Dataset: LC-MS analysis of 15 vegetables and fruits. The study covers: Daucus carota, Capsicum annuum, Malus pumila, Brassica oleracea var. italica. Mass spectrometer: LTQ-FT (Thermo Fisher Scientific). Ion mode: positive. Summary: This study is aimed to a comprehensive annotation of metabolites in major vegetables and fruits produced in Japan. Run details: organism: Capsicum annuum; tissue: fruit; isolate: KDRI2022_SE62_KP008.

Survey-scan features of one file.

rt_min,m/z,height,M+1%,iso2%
11.54,484.140,2.5e5,-,-
11.54,843.095,1.4e5,-,-
11.54,133.061,1.3e5,-,-
11.54,962.249,1.1e5,-,-
11.54,277.139,1.0e5,-,-
11.54,967.412,8.1e4,-,-
11.70,407.106,1.4e5,-,-
11.75,488.200,2.5e5,-,-
11.75,964.820,1.1e5,-,-
11.81,670.713,7.2e4,-,-
11.86,428.120,7.4e4,-,-
11.90,250.139,1.3e5,-,-
11.90,751.765,7.5e4,-,-
11.90,749.424,5.7e4,-,-
11.90,222.029,5.3e4,-,-
11.93,651.245,1.0e5,-,-
11.93,846.063,6.0e4,-,-
12.01,462.180,2.0e5,-,-
12.01,284.134,7.0e4,-,-
12.06,258.110,1.1e5,-,-
12.06,148.060,1.1e5,-,-
12.11,476.160,2.5e5,18,-
12.15,159.076,4.5e4,-,-
12.15,270.118,3.8e4,-,-
12.20,261.037,1.3e5,-,-
12.20,176.103,1.3e5,-,-
12.20,847.290,8.6e4,-,-
12.20,459.110,4.6e4,-,-
12.20,291.118,4.3e4,-,-
12.24,266.123,1.7e5,-,-
12.24,361.135,8.6e4,-,-
12.28,284.079,1.8e5,-,-
12.28,829.279,1.2e5,-,-
12.28,383.077,7.6e4,-,-
12.28,638.211,5.1e4,-,-
12.28,725.205,4.6e4,-,-
12.28,448.164,3.3e4,-,-
12.33,585.145,9.8e4,-,-
12.33,544.135,9.6e4,-,-
12.38,423.089,2.2e5,-,-
12.38,849.223,1.9e5,-,-
12.38,204.086,1.2e5,-,-
12.43,504.191,2.4e5,-,-
12.43,1011.283,1.2e5,-,-
12.43,967.411,1.2e5,-,-
12.43,145.049,9.0e4,-,-
12.43,670.711,8.4e4,-,-
12.48,614.738,2.3e5,-,-
12.48,666.242,1.6e5,-,-
12.48,271.081,1.5e5,-,-
12.48,959.674,1.2e5,-,-
12.48,384.149,8.7e4,-,-
12.48,789.264,8.4e4,-,-
12.48,325.072,5.2e4,-,-
12.53,219.026,2.4e5,-,-
12.53,612.644,1.8e5,-,-
12.53,747.089,1.8e5,-,-
12.53,748.643,1.7e5,-,-
12.53,674.481,1.4e5,-,-
12.53,671.964,1.2e5,-,-
12.53,615.793,1.1e5,-,-
12.53,962.243,1.0e5,-,-
12.53,290.095,9.7e4,-,-
12.53,846.077,9.0e4,-,-
12.53,751.765,8.8e4,-,-
12.53,671.536,5.5e4,-,-
12.59,898.281,2.1e5,-,-
12.59,353.084,1.6e5,-,-
12.59,885.246,1.4e5,-,-
12.59,867.234,1.4e5,-,-
12.59,610.567,1.3e5,-,-
12.59,1029.283,9.4e4,-,-
12.65,808.248,1.8e5,61,-
12.65,639.233,1.6e5,-,-
12.65,519.177,1.2e5,-,-
12.65,684.255,8.4e4,-,-
12.74,284.134,4.2e4,-,-
12.74,263.016,3.7e4,-,-
12.79,461.150,5.9e4,-,-
12.83,608.238,1.2e5,-,-
12.83,323.073,3.2e4,-,-
12.87,597.224,1.0e5,-,-
12.87,603.152,7.0e4,-,-
12.87,388.145,4.6e4,-,-
12.87,638.206,3.0e4,-,-
12.92,446.186,2.5e5,17,-
12.92,635.179,1.5e5,-,-
12.92,272.134,1.1e5,-,-
12.92,579.212,8.2e4,-,-
12.92,276.118,7.1e4,-,-
12.92,441.100,5.3e4,-,-
12.92,455.116,5.1e4,-,-
12.92,464.140,2.4e4,-,-
12.97,783.215,2.4e5,27,-
12.97,667.228,1.5e5,27,-
12.97,370.170,1.5e5,-,-
12.97,685.241,9.0e4,-,-
12.97,1047.295,8.0e4,-,-
12.97,448.167,6.6e4,-,-
12.97,637.231,5.0e4,-,-
12.97,846.067,3.6e4,-,-
13.02,522.202,2.5e5,10,-
13.02,343.123,2.2e5,-,-
13.02,652.227,2.1e5,-,-
13.02,402.160,1.6e5,-,-
13.02,251.076,1.5e5,-,-
13.02,269.086,1.2e5,-,-
13.02,388.181,1.2e5,-,-
13.02,684.254,1.1e5,-,-
13.02,525.122,9.8e4,-,-
13.02,431.139,9.7e4,-,-
13.02,867.227,8.1e4,-,-
13.02,613.864,7.6e4,-,-
13.02,537.166,7.6e4,-,-
13.02,843.096,6.8e4,-,-
13.02,1044.379,5.9e4,48,-
13.02,846.316,4.7e4,-,-
13.02,1124.111,3.5e4,-,-
13.09,702.265,2.5e5,28,-
13.09,712.197,1.1e5,-,-
13.09,1065.312,1.0e5,36,-
13.09,832.294,8.3e4,-,-
13.09,964.825,5.8e4,-,-
13.09,489.194,4.6e4,-,-
13.09,307.042,4.1e4,-,-
13.09,286.112,3.1e4,-,-
13.14,475.176,1.3e5,-,-
13.14,738.151,9.7e4,55,-
13.14,883.254,8.7e4,77,-
13.14,448.164,6.4e4,-,-
13.14,541.139,5.5e4,-,-
13.14,365.105,4.2e4,-,-
13.14,279.047,2.9e4,-,-
13.14,370.082,2.5e4,-,-
13.21,666.177,2.3e5,-,-
13.21,547.234,1.6e5,-,-
13.21,522.148,1.2e5,-,-
13.21,576.099,3.8e4,-,-
13.24,205.118,1.3e5,-,-
13.24,324.058,5.3e4,-,-
13.24,427.095,2.5e4,-,-
13.29,631.148,1.9e5,-,-
13.29,677.178,1.7e5,-,-
13.29,610.217,8.5e4,-,-
13.33,222.097,8.0e4,-,-
13.33,351.068,2.6e4,-,-
13.40,606.083,7.6e4,-,-
13.46,630.108,1.8e5,-,-
13.46,234.097,9.4e4,-,-
13.46,291.047,9.2e4,-,-
13.46,601.154,9.2e4,-,-
13.53,384.149,9.0e4,-,-
13.53,270.118,5.6e4,-,-
13.60,358.080,1.9e5,-,-
13.60,428.036,1.5e5,-,-
13.60,242.087,1.3e5,-,-
13.60,207.050,9.3e4,-,-
13.60,225.060,2.8e4,-,-
13.67,484.115,1.6e5,-,-
13.67,189.039,7.3e4,-,-
13.82,744.082,1.1e5,-,-
13.89,337.089,2.1e5,-,-
13.89,1127.635,4.2e4,-,-
13.89,1122.358,3.9e4,-,-
13.96,750.204,2.5e5,-,-
13.96,612.646,2.4e5,-,-
13.96,614.737,2.2e5,-,-
13.96,962.242,2.2e5,-,-
13.96,748.640,2.2e5,-,-
13.96,747.088,2.0e5,-,-
13.96,504.263,2.0e5,-,-
13.96,189.123,2.0e5,-,-
13.96,613.874,1.8e5,-,-
13.96,649.979,1.7e5,-,-
13.96,610.565,1.6e5,-,-
13.96,674.480,1.6e5,-,-
13.96,671.964,1.6e5,-,-
13.96,364.065,1.4e5,-,-
13.96,967.422,1.4e5,-,-
13.96,361.053,1.4e5,-,-
13.96,256.081,1.1e5,-,-
13.96,670.709,9.8e4,-,-
13.96,959.675,8.3e4,-,-
13.96,847.057,8.1e4,-,-
14.02,847.072,7.2e4,-,-
14.02,460.202,7.0e4,-,-
14.02,615.792,6.7e4,-,-
14.08,839.167,3.6e4,-,-
14.35,351.139,2.1e4,-,-
14.40,263.016,5.3e4,-,-
14.40,246.144,2.8e4,-,-
14.40,451.048,2.5e4,-,-
14.47,344.090,7.0e4,-,-
14.47,380.155,1.9e4,-,-
14.55,369.011,3.2e4,-,-
14.63,219.026,2.5e4,-,-
14.63,219.133,1.8e4,-,-
14.70,158.117,9.5e4,-,-
14.77,397.055,2.4e4,-,-
14.83,607.079,5.4e4,-,-
